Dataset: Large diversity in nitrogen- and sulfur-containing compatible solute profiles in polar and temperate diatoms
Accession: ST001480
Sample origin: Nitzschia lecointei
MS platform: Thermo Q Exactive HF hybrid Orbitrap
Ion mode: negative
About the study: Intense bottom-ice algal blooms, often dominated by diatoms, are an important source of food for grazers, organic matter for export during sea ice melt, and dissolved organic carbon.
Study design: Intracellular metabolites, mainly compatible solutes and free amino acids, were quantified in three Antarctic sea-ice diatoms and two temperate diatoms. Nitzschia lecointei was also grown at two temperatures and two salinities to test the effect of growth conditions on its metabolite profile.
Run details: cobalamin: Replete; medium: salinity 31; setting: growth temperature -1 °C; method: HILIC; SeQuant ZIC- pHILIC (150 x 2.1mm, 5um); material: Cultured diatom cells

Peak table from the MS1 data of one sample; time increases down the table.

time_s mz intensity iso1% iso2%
785 222.915 2.0e5 - -
785 115.075 1.3e5 - -
785 85.028 1.2e5 - -
786 103.998 2.6e5 - -
786 96.969 1.4e5 - -
787 84.008 1.6e5 - -
788 565.049 4.9e5 - -
788 80.011 1.5e5 - -
788 112.985 8.0e4 - -
788 134.035 6.6e5 - -
788 171.067 6.2e5 - -
788 133.051 6.0e5 - -
788 136.051 6.0e5 - -
788 122.035 6.0e5 - -
788 157.051 5.7e5 - -
788 123.055 4.7e5 - -
788 144.056 3.7e5 - -
788 162.067 3.6e5 - -
788 147.067 3.5e5 - -
788 121.040 3.5e5 - -
788 426.023 3.1e5 - -
788 177.078 2.8e5 - -
788 190.073 2.6e5 - -
788 146.072 2.5e5 - -
788 273.157 2.2e5 - -
788 149.046 2.1e5 - -
788 137.035 1.8e5 - -
791 339.110 2.2e5 - -
792 61.003 2.0e5 - -
792 241.012 1.8e5 - -
793 603.334 3.0e5 - -
793 115.075 1.2e5 - -
794 625.316 1.6e5 - -
794 115.039 1.4e5 - -
794 157.011 9.4e4 - -
795 114.935 2.6e5 - -
795 227.476 1.4e5 - -
795 116.934 1.3e5 - -
795 346.056 1.1e5 - -
796 61.017 2.5e5 - -
796 302.147 2.4e5 - -
796 345.127 2.3e5 - -
796 89.023 1.2e5 - -
797 101.060 1.1e5 - -
797 87.019 1.1e5 - -
797 171.012 1.1e5 - -
797 85.028 1.0e5 - -
798 303.168 2.4e5 - -
798 87.044 1.7e5 - -
798 206.163 1.2e5 - -
798 60.979 2.4e5 - -
798 421.113 1.7e5 - -
798 192.910 8.8e4 - -
799 136.051 6.3e5 - -
799 82.029 5.3e5 - -
799 82.040 4.5e5 - -
799 150.066 3.9e5 - -
799 110.035 3.6e5 - -
799 175.062 3.1e5 - -
799 162.067 2.9e5 - -
799 121.040 2.4e5 - -
799 149.046 2.3e5 - -
799 138.066 2.2e5 - -
799 125.035 1.8e5 - -
799 202.073 1.7e5 - -
799 216.089 1.6e5 - -
799 135.055 1.6e5 - -
799 173.083 1.5e5 - -
799 190.073 1.4e5 - -
799 134.071 1.3e5 - -
799 133.059 1.3e5 - -
799 94.029 1.3e5 - -
799 146.035 1.2e5 - -
799 166.061 1.2e5 - -
799 80.011 9.9e4 - -
800 131.035 4.9e5 - -
800 194.906 4.0e5 - -
800 60.967 3.5e5 - -
800 95.024 2.9e5 - -
800 144.056 1.7e5 - -
800 117.928 1.3e5 - -
800 201.078 1.3e5 - -
800 112.985 1.2e5 - -
801 399.131 4.1e5 - -
801 118.998 3.0e5 - -
801 191.019 2.9e5 - -
801 497.099 2.4e5 - -
801 198.078 1.8e5 - -
801 72.008 1.4e5 - -
801 137.035 1.1e5 - -
802 148.051 5.0e5 - -
802 163.062 4.0e5 - -
802 138.970 2.7e5 - -
802 108.019 2.7e5 - -
802 186.078 2.6e5 - -
802 187.062 1.5e5 - -
803 66.009 5.2e5 - -
803 122.035 4.0e5 - -
803 111.055 2.8e5 - -
803 210.059 2.0e5 - -
803 172.062 1.6e5 - -
803 73.028 1.3e5 - -
803 161.083 1.1e5 - -
803 140.046 1.1e5 - -
803 119.024 1.0e5 - -
805 114.935 2.4e5 - -
805 254.857 1.3e5 - -
805 160.051 1.3e5 - -
806 61.115 6.4e5 - -
806 123.901 1.7e5 - -
807 105.935 1.2e5 - -
809 336.859 4.3e5 - -
810 60.957 2.7e5 - -
810 116.934 8.8e4 - -
810 142.972 5.3e5 - -
810 367.036 2.7e5 - -
810 91.021 1.5e5 - -
810 173.083 1.1e5 - -
810 81.952 1.1e5 - -
812 238.945 5.3e5 - -
812 97.979 3.9e5 - -
812 139.973 2.0e5 - -
813 121.051 5.0e5 - -
813 61.017 3.5e5 - -
813 61.010 1.7e5 - -
813 115.039 1.3e5 - -
813 187.062 1.0e5 - -
814 259.840 2.9e5 - -
815 65.997 2.6e5 - -
816 214.080 2.4e5 - -
820 227.482 5.3e5 - -
820 97.047 4.7e5 - -
820 96.985 4.4e5 - -
820 232.875 4.3e5 - -
820 61.005 3.1e5 - -
820 560.237 3.1e5 - -
820 314.865 3.0e5 - -
821 81.952 6.5e5 - -
821 100.959 5.3e5 - -
821 96.888 5.1e5 - -
822 60.869 4.4e5 - -
822 95.951 4.3e5 - -
822 213.073 3.3e5 - -
822 84.008 2.5e5 - -
823 227.478 5.4e5 - -
823 198.919 5.0e5 - -
823 314.877 6.7e5 - -
823 198.927 4.4e5 - -
823 218.905 4.1e5 - -
823 301.806 2.1e5 - -
824 254.894 6.6e5 - -
825 97.029 4.7e5 - -
825 61.027 3.5e5 - -
826 96.870 5.9e5 - -
828 60.947 4.6e5 - -
828 178.912 3.3e5 - -
830 120.056 5.2e5 - -
830 84.008 1.9e5 - -
831 122.035 6.7e5 - -
831 82.029 6.5e5 - -
831 157.051 6.0e5 - -
831 150.066 5.3e5 - -
831 107.024 4.5e5 - -
831 123.055 4.5e5 - -
831 111.055 3.0e5 - -
831 61.036 2.9e5 - -
832 60.869 4.8e5 - -
833 96.908 3.1e5 - -
834 60.978 2.3e5 - -
835 60.967 5.7e5 - -
835 61.017 5.4e5 - -
836 118.040 6.2e5 - -
836 121.051 5.0e5 - -
837 157.123 2.0e5 - -
838 61.005 5.9e5 - -
838 152.917 4.5e5 - -
838 114.935 1.7e5 - -
838 114.019 1.3e5 - -
839 60.869 5.2e5 - -
839 220.939 3.8e5 - -
839 96.713 2.3e5 - -
839 450.792 1.8e5 - -
839 123.901 1.5e5 - -
840 259.840 2.7e5 - -
841 196.885 3.6e5 - -
842 60.957 3.3e5 - -
842 61.027 3.3e5 - -
843 114.935 2.3e5 - -
843 60.973 1.8e5 - -
843 117.018 1.6e5 - -
843 112.998 1.3e5 - -
844 259.023 2.8e5 - -
844 89.990 1.9e5 - -
844 119.024 1.2e5 - -
844 137.035 1.1e5 - -
844 171.910 2.0e5 - -
845 134.035 4.5e5 - -
845 101.023 1.9e5 - -
845 202.073 1.7e5 - -
845 177.078 1.7e5 - -
